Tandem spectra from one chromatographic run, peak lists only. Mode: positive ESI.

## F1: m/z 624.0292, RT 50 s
MZ:393.967, intensity:4.1
MZ:415.969, intensity:3.7
MZ:455.980, intensity:3.8
MZ:477.990, intensity:6.2
MZ:540.004, intensity:14.1
MZ:558.016, intensity:3.6
MZ:622.031, intensity:100.0

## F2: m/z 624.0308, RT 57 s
MZ:393.972, intensity:4.1
MZ:455.992, intensity:4.8
MZ:477.988, intensity:8.4
MZ:540.006, intensity:10.1
MZ:558.014, intensity:4.8
MZ:622.030, intensity:100.0

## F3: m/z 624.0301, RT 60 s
MZ:393.970, intensity:5.2
MZ:415.974, intensity:3.5
MZ:455.988, intensity:4.7
MZ:475.995, intensity:5.0
MZ:477.987, intensity:4.1
MZ:540.007, intensity:15.5
MZ:541.012, intensity:3.9
MZ:558.012, intensity:5.8
MZ:622.029, intensity:100.0
MZ:624.039, intensity:3.2

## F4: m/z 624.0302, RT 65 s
MZ:393.967, intensity:4.6
MZ:413.990, intensity:3.7
MZ:415.970, intensity:3.2
MZ:455.988, intensity:5.1
MZ:457.985, intensity:3.2
MZ:477.989, intensity:7.1
MZ:540.005, intensity:12.9
MZ:622.032, intensity:100.0
MZ:622.134, intensity:3.2
MZ:624.034, intensity:3.6

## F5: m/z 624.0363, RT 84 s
MZ:289.943, intensity:3.9
MZ:413.981, intensity:3.9
MZ:477.990, intensity:5.9
MZ:540.005, intensity:12.7
MZ:558.014, intensity:8.4
MZ:622.030, intensity:100.0
MZ:624.035, intensity:4.5

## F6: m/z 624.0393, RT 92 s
MZ:331.950, intensity:4.4
MZ:393.960, intensity:4.0
MZ:415.978, intensity:4.3
MZ:455.985, intensity:4.2
MZ:475.990, intensity:5.2
MZ:477.987, intensity:5.5
MZ:540.009, intensity:14.8
MZ:558.015, intensity:5.3
MZ:622.029, intensity:100.0
MZ:624.032, intensity:3.5

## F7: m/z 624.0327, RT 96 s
MZ:331.953, intensity:3.2
MZ:393.968, intensity:5.6
MZ:413.979, intensity:5.0
MZ:415.970, intensity:4.3
MZ:455.985, intensity:4.9
MZ:475.989, intensity:5.2
MZ:477.988, intensity:4.6
MZ:540.004, intensity:22.6
MZ:558.018, intensity:3.4
MZ:622.028, intensity:100.0

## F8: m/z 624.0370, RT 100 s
MZ:331.960, intensity:3.3
MZ:393.965, intensity:4.0
MZ:413.973, intensity:3.4
MZ:455.988, intensity:3.4
MZ:477.990, intensity:6.1
MZ:540.004, intensity:13.7
MZ:541.001, intensity:3.1
MZ:558.016, intensity:8.0
MZ:622.029, intensity:100.0
MZ:624.037, intensity:4.8

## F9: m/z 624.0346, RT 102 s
MZ:290.927, intensity:3.8
MZ:351.958, intensity:4.9
MZ:415.971, intensity:3.6
MZ:475.998, intensity:3.9
MZ:477.992, intensity:7.1
MZ:540.005, intensity:15.9
MZ:541.008, intensity:3.6
MZ:558.012, intensity:6.6
MZ:622.030, intensity:100.0
MZ:624.038, intensity:5.3

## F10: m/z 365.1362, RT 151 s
MZ:165.091, intensity:10.6
MZ:174.994, intensity:11.1
MZ:207.120, intensity:11.6
MZ:207.143, intensity:11.5
MZ:217.092, intensity:10.2
MZ:231.998, intensity:10.9
MZ:267.189, intensity:10.5
MZ:327.224, intensity:10.5
MZ:349.315, intensity:12.5
MZ:365.138, intensity:100.0

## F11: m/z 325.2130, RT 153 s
MZ:136.076, intensity:9.1
MZ:164.160, intensity:6.3
MZ:175.144, intensity:6.0
MZ:191.140, intensity:6.2
MZ:203.145, intensity:5.5
MZ:226.185, intensity:5.6
MZ:270.088, intensity:5.6
MZ:289.239, intensity:5.7
MZ:323.195, intensity:17.2
MZ:325.212, intensity:100.0

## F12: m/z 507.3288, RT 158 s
MZ:83.033, intensity:6.1
MZ:136.048, intensity:6.3
MZ:147.115, intensity:6.3
MZ:193.127, intensity:6.1
MZ:247.208, intensity:6.3
MZ:313.208, intensity:6.2
MZ:326.090, intensity:6.2
MZ:421.208, intensity:7.9
MZ:456.109, intensity:6.1
MZ:507.328, intensity:100.0

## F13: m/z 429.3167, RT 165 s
MZ:124.082, intensity:16.4
MZ:174.027, intensity:20.5
MZ:177.011, intensity:17.8
MZ:203.035, intensity:18.0
MZ:299.142, intensity:18.9
MZ:325.220, intensity:17.6
MZ:327.226, intensity:35.8
MZ:413.281, intensity:27.9
MZ:415.131, intensity:18.0
MZ:429.314, intensity:100.0

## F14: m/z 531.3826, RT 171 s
MZ:213.046, intensity:6.4
MZ:314.221, intensity:6.3
MZ:341.251, intensity:6.5
MZ:348.768, intensity:6.6
MZ:445.189, intensity:7.7
MZ:476.010, intensity:5.9
MZ:486.774, intensity:7.4
MZ:528.537, intensity:6.3
MZ:529.447, intensity:6.3
MZ:531.384, intensity:100.0

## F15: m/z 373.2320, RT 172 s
MZ:118.035, intensity:9.8
MZ:131.082, intensity:9.8
MZ:203.140, intensity:8.9
MZ:313.830, intensity:9.4
MZ:327.142, intensity:9.5
MZ:327.226, intensity:100.0
MZ:328.229, intensity:38.3
MZ:329.235, intensity:8.9
MZ:354.299, intensity:9.1
MZ:370.405, intensity:8.9

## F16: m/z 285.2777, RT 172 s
MZ:119.082, intensity:58.2
MZ:137.096, intensity:56.2
MZ:159.080, intensity:87.1
MZ:161.094, intensity:71.7
MZ:185.095, intensity:70.1
MZ:187.143, intensity:57.7
MZ:201.126, intensity:100.0
MZ:202.128, intensity:59.3
MZ:203.147, intensity:55.1
MZ:229.159, intensity:56.7

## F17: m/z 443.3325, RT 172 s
MZ:167.043, intensity:3.8
MZ:173.013, intensity:4.3
MZ:217.127, intensity:4.6
MZ:237.755, intensity:4.2
MZ:247.117, intensity:3.9
MZ:327.223, intensity:5.9
MZ:400.369, intensity:3.8
MZ:402.152, intensity:4.0
MZ:441.333, intensity:4.3
MZ:443.334, intensity:100.0

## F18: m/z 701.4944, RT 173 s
MZ:327.225, intensity:64.3
MZ:328.228, intensity:25.2
MZ:328.281, intensity:6.9
MZ:351.253, intensity:6.1
MZ:352.244, intensity:5.8
MZ:371.252, intensity:8.0
MZ:372.247, intensity:6.1
MZ:373.231, intensity:100.0
MZ:374.232, intensity:23.2
MZ:393.214, intensity:6.5

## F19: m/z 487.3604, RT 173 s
MZ:171.017, intensity:11.2
MZ:173.045, intensity:13.2
MZ:176.985, intensity:10.6
MZ:198.965, intensity:12.6
MZ:213.043, intensity:10.3
MZ:256.243, intensity:10.2
MZ:327.222, intensity:12.1
MZ:351.242, intensity:16.4
MZ:485.353, intensity:14.6
MZ:487.357, intensity:100.0

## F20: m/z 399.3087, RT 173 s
MZ:95.082, intensity:6.6
MZ:142.070, intensity:6.2
MZ:145.905, intensity:6.4
MZ:177.017, intensity:6.7
MZ:273.138, intensity:12.1
MZ:343.222, intensity:7.4
MZ:379.317, intensity:10.0
MZ:383.157, intensity:6.9
MZ:386.292, intensity:6.8
MZ:399.309, intensity:100.0

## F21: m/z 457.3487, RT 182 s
MZ:184.885, intensity:12.2
MZ:217.845, intensity:10.1
MZ:235.055, intensity:9.1
MZ:251.098, intensity:9.4
MZ:269.210, intensity:10.0
MZ:316.183, intensity:8.9
MZ:328.236, intensity:10.4
MZ:345.228, intensity:8.9
MZ:355.167, intensity:9.2
MZ:457.349, intensity:100.0

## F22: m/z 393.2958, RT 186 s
MZ:126.966, intensity:13.6
MZ:149.023, intensity:100.0
MZ:150.020, intensity:17.7
MZ:167.035, intensity:16.9
MZ:174.989, intensity:29.7
MZ:189.000, intensity:12.8
MZ:313.171, intensity:15.4
MZ:331.170, intensity:24.4
MZ:349.194, intensity:14.8
MZ:393.297, intensity:18.9

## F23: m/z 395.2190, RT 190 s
MZ:153.021, intensity:40.7
MZ:158.994, intensity:51.2
MZ:170.993, intensity:36.1
MZ:173.010, intensity:68.3
MZ:174.989, intensity:87.1
MZ:176.986, intensity:49.8
MZ:185.009, intensity:39.5
MZ:189.005, intensity:100.0
MZ:313.167, intensity:53.3
MZ:331.176, intensity:35.2

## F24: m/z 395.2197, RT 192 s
MZ:116.973, intensity:61.2
MZ:158.994, intensity:89.0
MZ:173.009, intensity:85.5
MZ:174.990, intensity:100.0
MZ:176.984, intensity:62.0
MZ:181.052, intensity:55.8
MZ:184.983, intensity:48.4
MZ:185.006, intensity:76.4
MZ:189.007, intensity:70.0
MZ:191.001, intensity:84.1

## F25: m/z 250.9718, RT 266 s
MZ:97.993, intensity:21.5
MZ:115.959, intensity:100.0
MZ:133.968, intensity:18.0
MZ:152.947, intensity:12.7
MZ:158.998, intensity:14.1
MZ:166.943, intensity:14.1
MZ:168.965, intensity:13.9
MZ:185.053, intensity:13.7
MZ:203.988, intensity:16.4
MZ:227.962, intensity:13.5

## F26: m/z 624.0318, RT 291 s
MZ:331.952, intensity:4.8
MZ:353.956, intensity:4.5
MZ:393.972, intensity:8.0
MZ:413.971, intensity:4.4
MZ:416.959, intensity:3.9
MZ:477.990, intensity:5.3
MZ:540.004, intensity:17.0
MZ:558.016, intensity:6.4
MZ:622.029, intensity:100.0
MZ:624.031, intensity:4.7

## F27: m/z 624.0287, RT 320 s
MZ:413.980, intensity:6.0
MZ:415.973, intensity:3.1
MZ:455.992, intensity:3.1
MZ:475.991, intensity:3.6
MZ:477.989, intensity:7.1
MZ:540.006, intensity:15.9
MZ:558.024, intensity:5.2
MZ:622.030, intensity:100.0

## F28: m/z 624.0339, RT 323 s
MZ:331.956, intensity:3.4
MZ:415.970, intensity:3.3
MZ:455.977, intensity:4.0
MZ:475.984, intensity:5.5
MZ:477.983, intensity:8.1
MZ:540.005, intensity:15.4
MZ:558.015, intensity:9.3
MZ:622.029, intensity:100.0

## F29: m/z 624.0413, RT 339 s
MZ:393.970, intensity:3.3
MZ:415.970, intensity:3.0
MZ:455.987, intensity:3.6
MZ:475.992, intensity:4.7
MZ:477.982, intensity:3.9
MZ:540.007, intensity:14.8
MZ:622.027, intensity:100.0

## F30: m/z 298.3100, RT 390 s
MZ:102.089, intensity:15.4
MZ:104.926, intensity:18.7
MZ:115.962, intensity:22.0
MZ:128.064, intensity:16.3
MZ:135.111, intensity:15.4
MZ:165.093, intensity:19.0
MZ:225.164, intensity:16.1
MZ:258.072, intensity:17.1
MZ:259.169, intensity:16.8
MZ:298.310, intensity:100.0

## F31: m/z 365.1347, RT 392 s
MZ:95.088, intensity:13.0
MZ:111.079, intensity:11.9
MZ:166.088, intensity:13.7
MZ:183.114, intensity:11.8
MZ:184.982, intensity:16.3
MZ:223.099, intensity:12.1
MZ:323.163, intensity:13.6
MZ:325.217, intensity:17.5
MZ:345.199, intensity:12.5
MZ:365.135, intensity:100.0

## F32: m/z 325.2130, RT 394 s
MZ:105.077, intensity:13.0
MZ:111.082, intensity:12.7
MZ:149.021, intensity:11.4
MZ:161.014, intensity:12.3
MZ:174.992, intensity:11.0
MZ:219.098, intensity:11.2
MZ:277.260, intensity:11.9
MZ:282.123, intensity:13.0
MZ:323.193, intensity:21.5
MZ:325.213, intensity:100.0

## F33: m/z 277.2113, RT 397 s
MZ:95.086, intensity:3.8
MZ:121.029, intensity:11.4
MZ:133.000, intensity:3.8
MZ:147.120, intensity:4.0
MZ:148.880, intensity:4.1
MZ:149.023, intensity:100.0
MZ:150.025, intensity:14.0
MZ:159.108, intensity:4.0
MZ:172.969, intensity:4.0
MZ:218.124, intensity:4.0

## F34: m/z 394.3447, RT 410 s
MZ:134.097, intensity:25.0
MZ:135.101, intensity:8.8
MZ:149.060, intensity:4.8
MZ:184.988, intensity:6.0
MZ:305.102, intensity:4.8
MZ:322.242, intensity:7.8
MZ:322.267, intensity:6.9
MZ:323.257, intensity:8.5
MZ:379.305, intensity:5.6
MZ:394.346, intensity:100.0

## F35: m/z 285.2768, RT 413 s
MZ:107.084, intensity:60.7
MZ:135.117, intensity:100.0
MZ:139.111, intensity:66.9
MZ:147.119, intensity:79.8
MZ:159.113, intensity:71.2
MZ:161.097, intensity:64.4
MZ:173.130, intensity:65.6
MZ:177.121, intensity:70.0
MZ:245.195, intensity:57.7
MZ:269.237, intensity:62.0

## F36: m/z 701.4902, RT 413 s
MZ:159.982, intensity:8.3
MZ:327.225, intensity:100.0
MZ:327.283, intensity:8.4
MZ:328.229, intensity:25.2
MZ:371.248, intensity:20.1
MZ:372.251, intensity:12.2
MZ:373.232, intensity:96.8
MZ:374.232, intensity:25.2
MZ:378.342, intensity:8.8
MZ:392.748, intensity:9.3

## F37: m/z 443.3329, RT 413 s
MZ:140.068, intensity:19.5
MZ:149.137, intensity:10.7
MZ:161.138, intensity:10.7
MZ:199.013, intensity:11.2
MZ:270.182, intensity:11.2
MZ:304.019, intensity:10.9
MZ:327.225, intensity:17.0
MZ:359.201, intensity:14.3
MZ:378.314, intensity:15.1
MZ:443.333, intensity:100.0

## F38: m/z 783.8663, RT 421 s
MZ:117.094, intensity:34.3
MZ:158.965, intensity:26.3
MZ:184.887, intensity:24.2
MZ:379.728, intensity:27.8
MZ:438.282, intensity:26.3
MZ:467.303, intensity:43.6
MZ:525.348, intensity:40.2
MZ:554.359, intensity:42.8
MZ:641.466, intensity:23.2
MZ:783.875, intensity:100.0

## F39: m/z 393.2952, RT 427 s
MZ:116.981, intensity:20.0
MZ:139.997, intensity:14.7
MZ:149.021, intensity:100.0
MZ:150.029, intensity:21.3
MZ:167.037, intensity:15.6
MZ:173.009, intensity:28.9
MZ:181.049, intensity:19.0
MZ:187.029, intensity:25.6
MZ:213.044, intensity:19.1
MZ:313.152, intensity:16.7

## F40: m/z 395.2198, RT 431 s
MZ:142.999, intensity:40.3
MZ:158.994, intensity:100.0
MZ:167.036, intensity:47.2
MZ:170.994, intensity:58.6
MZ:173.009, intensity:86.3
MZ:174.989, intensity:93.8
MZ:181.051, intensity:46.5
MZ:184.984, intensity:40.5
MZ:185.009, intensity:48.7
MZ:189.005, intensity:70.7

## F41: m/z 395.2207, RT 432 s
MZ:131.001, intensity:56.0
MZ:157.014, intensity:49.7
MZ:158.994, intensity:89.0
MZ:173.010, intensity:87.7
MZ:174.988, intensity:100.0
MZ:176.987, intensity:39.5
MZ:184.982, intensity:47.1
MZ:189.004, intensity:59.7
MZ:201.020, intensity:42.9
MZ:313.168, intensity:46.5

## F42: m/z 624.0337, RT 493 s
MZ:393.967, intensity:4.7
MZ:413.979, intensity:5.6
MZ:455.980, intensity:4.8
MZ:476.000, intensity:5.7
MZ:477.985, intensity:7.2
MZ:540.004, intensity:27.0
MZ:558.017, intensity:5.7
MZ:622.029, intensity:100.0
MZ:622.112, intensity:6.6
MZ:624.032, intensity:4.4

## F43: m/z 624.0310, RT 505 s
MZ:125.990, intensity:3.9
MZ:269.934, intensity:3.5
MZ:393.965, intensity:4.8
MZ:455.972, intensity:5.5
MZ:458.001, intensity:4.0
MZ:477.991, intensity:5.5
MZ:540.004, intensity:14.5
MZ:541.007, intensity:4.8
MZ:558.019, intensity:4.0
MZ:622.028, intensity:100.0

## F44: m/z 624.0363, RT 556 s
MZ:393.967, intensity:3.2
MZ:475.994, intensity:3.5
MZ:477.986, intensity:6.0
MZ:540.008, intensity:18.6
MZ:541.012, intensity:4.9
MZ:558.020, intensity:5.2
MZ:622.029, intensity:100.0
MZ:624.032, intensity:4.0

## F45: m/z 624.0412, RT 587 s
MZ:167.998, intensity:3.9
MZ:331.949, intensity:3.3
MZ:393.972, intensity:7.2
MZ:455.988, intensity:5.5
MZ:475.993, intensity:5.5
MZ:477.985, intensity:7.1
MZ:540.004, intensity:12.8
MZ:558.016, intensity:5.2
MZ:622.029, intensity:100.0
MZ:624.047, intensity:3.9

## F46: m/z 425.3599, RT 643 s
MZ:126.966, intensity:23.7
MZ:175.002, intensity:26.8
MZ:184.985, intensity:30.7
MZ:187.000, intensity:22.0
MZ:189.009, intensity:19.2
MZ:201.025, intensity:23.3
MZ:327.233, intensity:20.5
MZ:395.228, intensity:30.5
MZ:423.214, intensity:21.6
MZ:425.360, intensity:100.0

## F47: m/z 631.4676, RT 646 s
MZ:303.238, intensity:7.0
MZ:325.292, intensity:7.3
MZ:327.229, intensity:100.0
MZ:328.231, intensity:32.2
MZ:329.202, intensity:8.3
MZ:329.226, intensity:19.1
MZ:357.231, intensity:7.0
MZ:462.666, intensity:7.0
MZ:463.248, intensity:7.2
MZ:583.395, intensity:8.4

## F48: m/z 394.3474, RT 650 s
MZ:108.090, intensity:5.1
MZ:134.096, intensity:41.3
MZ:154.991, intensity:4.9
MZ:171.119, intensity:4.3
MZ:254.883, intensity:4.3
MZ:348.108, intensity:4.5
MZ:353.017, intensity:4.6
MZ:356.225, intensity:4.4
MZ:379.316, intensity:7.0
MZ:394.348, intensity:100.0

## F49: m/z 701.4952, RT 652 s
MZ:325.220, intensity:3.5
MZ:327.228, intensity:100.0
MZ:327.291, intensity:3.8
MZ:328.228, intensity:20.9
MZ:329.226, intensity:4.3
MZ:351.251, intensity:3.8
MZ:371.165, intensity:4.6
MZ:371.253, intensity:10.2
MZ:373.232, intensity:85.9
MZ:374.236, intensity:29.5

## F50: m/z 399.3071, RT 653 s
MZ:142.941, intensity:11.0
MZ:145.989, intensity:12.9
MZ:163.072, intensity:11.0
MZ:185.014, intensity:14.3
MZ:187.152, intensity:12.3
MZ:242.273, intensity:12.3
MZ:343.218, intensity:14.3
MZ:379.318, intensity:14.5
MZ:397.472, intensity:11.3
MZ:399.310, intensity:100.0

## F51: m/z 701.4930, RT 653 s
MZ:173.185, intensity:14.0
MZ:325.213, intensity:12.8
MZ:327.228, intensity:100.0
MZ:328.230, intensity:25.2
MZ:351.250, intensity:21.5
MZ:371.158, intensity:15.2
MZ:373.231, intensity:88.6
MZ:374.233, intensity:31.7
MZ:375.158, intensity:12.4
MZ:399.253, intensity:13.0

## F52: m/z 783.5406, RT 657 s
MZ:371.233, intensity:40.2
MZ:371.743, intensity:33.2
MZ:438.289, intensity:42.1
MZ:438.785, intensity:35.6
MZ:467.811, intensity:43.4
MZ:505.337, intensity:32.6
MZ:525.349, intensity:36.4
MZ:583.897, intensity:32.6
MZ:621.417, intensity:32.6
MZ:783.537, intensity:100.0

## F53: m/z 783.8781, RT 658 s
MZ:175.136, intensity:16.7
MZ:186.127, intensity:21.7
MZ:380.247, intensity:22.9
MZ:409.766, intensity:12.4
MZ:447.294, intensity:16.6
MZ:467.289, intensity:14.1
MZ:496.330, intensity:14.1
MZ:505.337, intensity:12.1
MZ:737.522, intensity:17.8
MZ:783.878, intensity:100.0

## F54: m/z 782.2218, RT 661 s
MZ:313.192, intensity:60.0
MZ:409.261, intensity:100.0
MZ:409.754, intensity:52.4
MZ:467.303, intensity:56.8
MZ:468.314, intensity:53.2
MZ:525.343, intensity:61.6
MZ:525.858, intensity:58.4
MZ:526.340, intensity:55.6
MZ:583.897, intensity:60.8
MZ:679.467, intensity:52.8

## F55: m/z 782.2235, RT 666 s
MZ:117.091, intensity:100.0
MZ:175.132, intensity:60.3
MZ:264.265, intensity:58.0
MZ:409.265, intensity:65.4
MZ:438.293, intensity:70.8
MZ:467.302, intensity:65.4
MZ:496.336, intensity:82.1
MZ:525.354, intensity:75.5
MZ:583.401, intensity:48.2
MZ:738.504, intensity:59.5

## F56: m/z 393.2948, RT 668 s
MZ:98.975, intensity:24.3
MZ:142.993, intensity:18.7
MZ:149.022, intensity:100.0
MZ:150.027, intensity:20.9
MZ:170.996, intensity:23.3
MZ:174.987, intensity:20.1
MZ:185.011, intensity:29.9
MZ:189.006, intensity:23.1
MZ:213.042, intensity:22.1
MZ:313.166, intensity:25.7

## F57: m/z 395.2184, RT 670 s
MZ:158.996, intensity:70.8
MZ:170.995, intensity:62.7
MZ:173.009, intensity:84.6
MZ:174.990, intensity:100.0
MZ:184.985, intensity:39.8
MZ:185.006, intensity:45.0
MZ:187.000, intensity:39.7
MZ:189.004, intensity:70.0
MZ:199.022, intensity:39.9
MZ:331.176, intensity:41.1

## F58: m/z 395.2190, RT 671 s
MZ:158.994, intensity:79.7
MZ:167.034, intensity:65.8
MZ:170.995, intensity:70.6
MZ:173.009, intensity:100.0
MZ:174.992, intensity:93.1
MZ:184.987, intensity:73.1
MZ:185.010, intensity:59.4
MZ:189.008, intensity:100.0
MZ:203.021, intensity:56.5
MZ:331.175, intensity:62.9

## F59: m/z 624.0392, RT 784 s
MZ:393.975, intensity:6.7
MZ:415.967, intensity:3.5
MZ:455.987, intensity:6.5
MZ:475.993, intensity:5.9
MZ:477.988, intensity:7.7
MZ:540.001, intensity:18.6
MZ:541.010, intensity:3.5
MZ:558.018, intensity:6.7
MZ:622.029, intensity:100.0
MZ:624.031, intensity:3.8

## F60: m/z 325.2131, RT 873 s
MZ:131.021, intensity:8.5
MZ:136.980, intensity:8.2
MZ:137.087, intensity:9.0
MZ:157.009, intensity:8.5
MZ:214.252, intensity:8.1
MZ:249.115, intensity:9.6
MZ:256.257, intensity:8.2
MZ:283.179, intensity:9.7
MZ:285.272, intensity:12.6
MZ:325.213, intensity:100.0

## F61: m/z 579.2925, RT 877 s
MZ:105.036, intensity:8.2
MZ:117.094, intensity:12.5
MZ:221.877, intensity:8.3
MZ:245.089, intensity:8.3
MZ:301.140, intensity:100.0
MZ:302.138, intensity:11.3
MZ:303.181, intensity:7.8
MZ:320.155, intensity:10.1
MZ:357.194, intensity:8.7
MZ:577.342, intensity:8.8

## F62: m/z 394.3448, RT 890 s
MZ:106.063, intensity:6.7
MZ:134.099, intensity:23.2
MZ:147.113, intensity:6.6
MZ:149.024, intensity:11.2
MZ:191.011, intensity:6.3
MZ:253.090, intensity:6.1
MZ:269.217, intensity:6.3
MZ:289.134, intensity:7.5
MZ:355.225, intensity:7.0
MZ:394.345, intensity:100.0

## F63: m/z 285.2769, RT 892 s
MZ:105.072, intensity:100.0
MZ:133.100, intensity:79.9
MZ:135.117, intensity:86.8
MZ:159.118, intensity:93.8
MZ:163.111, intensity:79.9
MZ:163.149, intensity:79.1
MZ:185.132, intensity:80.6
MZ:197.133, intensity:76.0
MZ:201.124, intensity:68.2
MZ:245.179, intensity:97.6

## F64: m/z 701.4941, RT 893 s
MZ:327.226, intensity:100.0
MZ:328.230, intensity:12.1
MZ:329.229, intensity:5.5
MZ:351.249, intensity:7.0
MZ:371.253, intensity:4.6
MZ:372.242, intensity:4.2
MZ:373.231, intensity:78.4
MZ:374.233, intensity:15.3
MZ:375.244, intensity:5.1
MZ:393.309, intensity:4.3

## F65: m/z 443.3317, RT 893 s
MZ:95.090, intensity:12.1
MZ:140.062, intensity:17.1
MZ:148.934, intensity:11.4
MZ:163.143, intensity:11.2
MZ:215.125, intensity:13.7
MZ:227.089, intensity:11.6
MZ:327.222, intensity:18.5
MZ:343.182, intensity:11.9
MZ:380.656, intensity:11.6
MZ:443.335, intensity:100.0

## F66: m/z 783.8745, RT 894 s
MZ:175.130, intensity:18.4
MZ:342.226, intensity:16.2
MZ:371.244, intensity:23.1
MZ:380.249, intensity:17.9
MZ:409.254, intensity:23.1
MZ:429.273, intensity:15.3
MZ:447.285, intensity:17.2
MZ:467.306, intensity:19.3
MZ:496.324, intensity:15.8
MZ:783.872, intensity:100.0

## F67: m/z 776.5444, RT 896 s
MZ:175.131, intensity:100.0
MZ:331.210, intensity:54.9
MZ:351.224, intensity:56.9
MZ:380.240, intensity:75.0
MZ:409.267, intensity:72.3
MZ:438.286, intensity:63.1
MZ:467.309, intensity:61.2
MZ:496.333, intensity:69.4
MZ:525.864, intensity:53.5
MZ:554.368, intensity:75.7

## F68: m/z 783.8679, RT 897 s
MZ:380.242, intensity:16.1
MZ:389.252, intensity:16.8
MZ:438.284, intensity:17.2
MZ:438.785, intensity:22.1
MZ:467.298, intensity:19.0
MZ:496.335, intensity:28.9
MZ:505.343, intensity:17.2
MZ:554.374, intensity:30.5
MZ:563.387, intensity:17.0
MZ:783.872, intensity:100.0

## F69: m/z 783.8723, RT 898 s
MZ:186.123, intensity:22.7
MZ:233.172, intensity:24.4
MZ:409.265, intensity:29.4
MZ:438.284, intensity:34.0
MZ:438.789, intensity:22.0
MZ:525.348, intensity:30.8
MZ:525.850, intensity:23.5
MZ:583.384, intensity:23.9
MZ:737.495, intensity:30.4
MZ:783.864, intensity:100.0

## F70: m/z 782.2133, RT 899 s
MZ:244.165, intensity:64.2
MZ:409.263, intensity:100.0
MZ:409.766, intensity:91.8
MZ:438.281, intensity:99.1
MZ:447.288, intensity:67.2
MZ:505.332, intensity:61.6
MZ:525.332, intensity:68.1
MZ:525.362, intensity:62.9
MZ:554.370, intensity:63.4
MZ:679.481, intensity:57.8

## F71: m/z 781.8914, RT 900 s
MZ:117.089, intensity:87.3
MZ:157.104, intensity:74.5
MZ:351.221, intensity:78.8
MZ:447.287, intensity:92.0
MZ:467.308, intensity:100.0
MZ:467.808, intensity:71.7
MZ:505.337, intensity:81.2
MZ:525.347, intensity:68.4
MZ:679.462, intensity:76.9
MZ:737.511, intensity:97.2

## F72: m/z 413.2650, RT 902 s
MZ:119.087, intensity:91.3
MZ:189.046, intensity:57.4
MZ:200.032, intensity:56.5
MZ:203.006, intensity:60.9
MZ:263.071, intensity:61.7
MZ:293.044, intensity:59.1
MZ:298.109, intensity:63.5
MZ:359.202, intensity:59.1
MZ:410.481, intensity:60.9
MZ:411.256, intensity:100.0

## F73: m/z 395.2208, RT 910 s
MZ:158.996, intensity:61.7
MZ:170.994, intensity:58.7
MZ:173.010, intensity:74.0
MZ:174.988, intensity:100.0
MZ:184.986, intensity:51.4
MZ:185.010, intensity:60.0
MZ:186.979, intensity:39.5
MZ:187.024, intensity:36.8
MZ:189.008, intensity:88.7
MZ:313.166, intensity:41.0

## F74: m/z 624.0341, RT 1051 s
MZ:125.994, intensity:3.2
MZ:393.970, intensity:4.7
MZ:415.968, intensity:5.7
MZ:475.984, intensity:3.7
MZ:477.991, intensity:7.5
MZ:540.010, intensity:14.4
MZ:558.016, intensity:9.2
MZ:622.030, intensity:100.0
MZ:624.032, intensity:3.1

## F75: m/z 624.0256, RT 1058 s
MZ:351.964, intensity:4.6
MZ:393.971, intensity:3.6
MZ:415.976, intensity:4.0
MZ:455.986, intensity:5.9
MZ:477.985, intensity:5.9
MZ:540.006, intensity:17.6
MZ:558.018, intensity:8.7
MZ:622.029, intensity:100.0
MZ:622.127, intensity:3.2
MZ:624.023, intensity:4.2

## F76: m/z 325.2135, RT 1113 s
MZ:93.069, intensity:12.2
MZ:113.058, intensity:14.5
MZ:119.086, intensity:11.0
MZ:163.146, intensity:11.3
MZ:165.161, intensity:11.0
MZ:193.086, intensity:12.4
MZ:198.969, intensity:12.6
MZ:281.157, intensity:12.1
MZ:283.157, intensity:11.2
MZ:325.213, intensity:100.0

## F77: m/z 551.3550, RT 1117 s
MZ:258.066, intensity:8.2
MZ:284.023, intensity:8.0
MZ:301.137, intensity:7.4
MZ:327.222, intensity:11.5
MZ:345.239, intensity:17.0
MZ:377.212, intensity:7.9
MZ:428.785, intensity:7.9
MZ:467.076, intensity:7.6
MZ:549.288, intensity:8.0
MZ:551.353, intensity:100.0

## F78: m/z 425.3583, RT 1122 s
MZ:154.025, intensity:13.0
MZ:160.994, intensity:14.2
MZ:170.994, intensity:24.5
MZ:185.011, intensity:19.3
MZ:189.007, intensity:18.0
MZ:190.998, intensity:17.8
MZ:203.018, intensity:13.6
MZ:287.123, intensity:14.9
MZ:327.230, intensity:16.4
MZ:425.361, intensity:100.0

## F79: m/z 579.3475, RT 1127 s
MZ:179.171, intensity:10.6
MZ:187.035, intensity:10.0
MZ:215.140, intensity:17.2
MZ:314.268, intensity:10.3
MZ:327.230, intensity:23.9
MZ:329.238, intensity:9.8
MZ:337.995, intensity:9.6
MZ:507.341, intensity:10.9
MZ:576.407, intensity:10.3
MZ:579.351, intensity:100.0

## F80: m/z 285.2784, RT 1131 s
MZ:131.085, intensity:85.4
MZ:133.099, intensity:91.2
MZ:135.118, intensity:78.8
MZ:145.106, intensity:100.0
MZ:161.089, intensity:86.1
MZ:171.117, intensity:76.6
MZ:205.156, intensity:78.8
MZ:242.159, intensity:86.1
MZ:269.227, intensity:78.1
MZ:283.201, intensity:78.8

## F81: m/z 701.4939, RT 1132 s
MZ:325.214, intensity:4.0
MZ:327.225, intensity:90.5
MZ:328.230, intensity:25.0
MZ:329.236, intensity:5.0
MZ:371.162, intensity:8.7
MZ:371.200, intensity:4.9
MZ:371.255, intensity:7.2
MZ:373.233, intensity:100.0
MZ:373.314, intensity:4.1
MZ:374.234, intensity:25.6

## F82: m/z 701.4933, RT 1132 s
MZ:90.974, intensity:7.8
MZ:198.028, intensity:6.2
MZ:327.226, intensity:90.2
MZ:328.230, intensity:19.4
MZ:329.230, intensity:10.7
MZ:351.252, intensity:7.8
MZ:371.251, intensity:6.3
MZ:373.232, intensity:100.0
MZ:374.238, intensity:39.3
MZ:375.243, intensity:7.3

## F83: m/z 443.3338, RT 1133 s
MZ:143.022, intensity:11.8
MZ:173.038, intensity:12.0
MZ:227.095, intensity:10.1
MZ:325.290, intensity:10.1
MZ:327.219, intensity:11.8
MZ:329.255, intensity:10.1
MZ:373.230, intensity:11.8
MZ:395.267, intensity:9.9
MZ:441.303, intensity:22.6
MZ:443.334, intensity:100.0

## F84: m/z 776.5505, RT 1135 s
MZ:380.253, intensity:65.1
MZ:389.253, intensity:61.8
MZ:409.268, intensity:61.6
MZ:438.284, intensity:65.3
MZ:438.786, intensity:58.7
MZ:447.296, intensity:100.0
MZ:467.809, intensity:78.8
MZ:525.350, intensity:59.9
MZ:525.848, intensity:59.0
MZ:583.890, intensity:64.8

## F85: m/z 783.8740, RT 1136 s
MZ:380.248, intensity:16.1
MZ:389.249, intensity:21.2
MZ:409.262, intensity:22.1
MZ:467.303, intensity:16.6
MZ:496.330, intensity:13.8
MZ:496.823, intensity:20.8
MZ:503.321, intensity:13.0
MZ:525.856, intensity:17.7
MZ:563.372, intensity:12.7
MZ:783.874, intensity:100.0

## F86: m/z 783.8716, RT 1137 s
MZ:273.189, intensity:28.3
MZ:409.265, intensity:22.8
MZ:438.288, intensity:28.4
MZ:466.297, intensity:18.6
MZ:496.333, intensity:28.0
MZ:505.334, intensity:29.9
MZ:554.364, intensity:19.0
MZ:583.888, intensity:20.4
MZ:737.492, intensity:20.1
MZ:783.873, intensity:100.0

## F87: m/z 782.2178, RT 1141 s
MZ:233.172, intensity:76.2
MZ:380.247, intensity:100.0
MZ:409.272, intensity:82.8
MZ:467.814, intensity:73.4
MZ:496.339, intensity:66.8
MZ:496.828, intensity:92.2
MZ:525.347, intensity:61.7
MZ:554.856, intensity:60.2
MZ:612.411, intensity:86.7
MZ:737.509, intensity:80.9

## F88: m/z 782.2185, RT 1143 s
MZ:186.123, intensity:68.5
MZ:313.205, intensity:43.4
MZ:389.248, intensity:39.7
MZ:400.270, intensity:39.4
MZ:409.265, intensity:73.7
MZ:438.292, intensity:100.0
MZ:467.305, intensity:96.2
MZ:467.800, intensity:56.2
MZ:505.330, intensity:39.1
MZ:612.911, intensity:39.1

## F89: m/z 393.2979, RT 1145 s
MZ:131.000, intensity:13.0
MZ:149.024, intensity:100.0
MZ:153.025, intensity:13.9
MZ:156.978, intensity:16.0
MZ:170.994, intensity:13.9
MZ:181.059, intensity:10.1
MZ:189.006, intensity:14.7
MZ:203.956, intensity:10.5
MZ:322.253, intensity:11.9
MZ:393.294, intensity:13.5

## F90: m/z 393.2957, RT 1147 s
MZ:140.998, intensity:12.3
MZ:149.023, intensity:100.0
MZ:150.023, intensity:13.1
MZ:158.994, intensity:21.0
MZ:170.994, intensity:10.9
MZ:173.005, intensity:15.6
MZ:174.987, intensity:12.2
MZ:189.003, intensity:12.7
MZ:199.021, intensity:14.2
MZ:331.177, intensity:16.7

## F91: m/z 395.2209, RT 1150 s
MZ:158.993, intensity:79.8
MZ:170.994, intensity:47.1
MZ:173.010, intensity:88.5
MZ:174.989, intensity:100.0
MZ:176.985, intensity:41.9
MZ:185.010, intensity:58.8
MZ:189.006, intensity:87.2
MZ:199.000, intensity:43.3
MZ:199.024, intensity:44.7
MZ:331.176, intensity:50.4

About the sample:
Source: Homo sapiens
Acquired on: maXis
Study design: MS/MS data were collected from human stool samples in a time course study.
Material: stool
Method: maXis instrument, MS/MS
Project: Human Stool Study from Human Stool
